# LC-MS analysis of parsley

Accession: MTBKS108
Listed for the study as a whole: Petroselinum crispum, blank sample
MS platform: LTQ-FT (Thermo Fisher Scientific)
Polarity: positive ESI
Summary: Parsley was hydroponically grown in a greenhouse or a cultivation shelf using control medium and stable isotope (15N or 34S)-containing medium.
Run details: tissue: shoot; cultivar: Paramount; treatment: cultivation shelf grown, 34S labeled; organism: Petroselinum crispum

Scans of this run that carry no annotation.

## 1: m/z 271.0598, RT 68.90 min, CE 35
121.056 10
144.929 14
153.012 98
154.090 9
163.099 8
197.044 20
201.039 15
202.950 15
211.108 18
215.124 14
225.078 33
229.124 38
243.175 32
253.240 100

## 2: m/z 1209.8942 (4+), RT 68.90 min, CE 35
884.873 4
1035.665 4
1057.602 4
1180.756 4
1262.634 16
1394.833 30
1415.615 6
1428.573 16
1465.577 6
1471.431 33
1477.384 100
1478.319 5
1892.919 5

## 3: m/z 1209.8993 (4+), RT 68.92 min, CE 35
484.235 38
555.635 40
739.562 16
994.358 22
1051.479 24
1091.191 58
1124.257 31
1136.531 100
1183.646 17
1192.594 40
1193.968 32
1272.700 45
1491.471 29
1792.733 22

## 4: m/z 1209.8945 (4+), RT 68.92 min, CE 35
907.900 65
1044.635 69
1164.803 74
1256.622 87
1262.420 73
1312.062 67
1333.550 70
1349.328 98
1350.828 100
1358.939 63
1388.167 74
1394.111 79
1406.145 65
1451.429 71

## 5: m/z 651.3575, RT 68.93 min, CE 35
271.080 100
519.224 62
565.105 6

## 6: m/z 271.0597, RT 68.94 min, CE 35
119.160 11
120.976 11
145.051 15
152.993 89
156.981 13
201.104 13
203.100 16
210.996 14
225.121 22
229.095 27
230.101 14
234.961 12
252.316 18
253.149 100

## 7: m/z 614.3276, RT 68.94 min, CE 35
296.368 22
517.230 25
528.402 16
533.459 24
543.511 16
549.649 15
553.585 26
555.319 16
568.350 29
569.528 24
570.529 20
580.876 34
595.285 69
596.374 100

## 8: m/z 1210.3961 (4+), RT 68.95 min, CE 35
440.430 42
808.689 35
812.748 47
996.407 100
1022.271 24
1077.620 39
1148.871 54
1150.163 31
1165.593 24
1193.898 27
1255.976 60
1470.622 86
1610.014 49
1884.729 31

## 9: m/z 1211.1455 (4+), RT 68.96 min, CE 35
1032.023 18
1055.145 10
1192.664 9
1234.181 11
1270.962 9
1356.753 29
1388.613 18
1394.127 21
1428.549 13
1459.441 10
1471.339 13
1477.204 100
1485.421 9
1552.788 17

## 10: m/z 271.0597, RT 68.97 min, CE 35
97.002 7
111.116 5
121.103 6
145.009 9
152.892 91
160.909 10
203.029 14
211.061 13
225.059 17
229.132 20
230.084 9
235.118 12
243.242 16
253.178 100

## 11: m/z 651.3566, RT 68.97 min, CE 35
271.080 100
433.172 4
519.144 56
565.256 5

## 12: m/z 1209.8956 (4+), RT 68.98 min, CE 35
638.356 12
753.330 9
794.501 10
900.990 10
987.483 40
1047.738 55
1052.211 16
1085.291 10
1130.167 22
1147.675 12
1174.625 100
1191.309 45
1192.385 34
1356.444 18
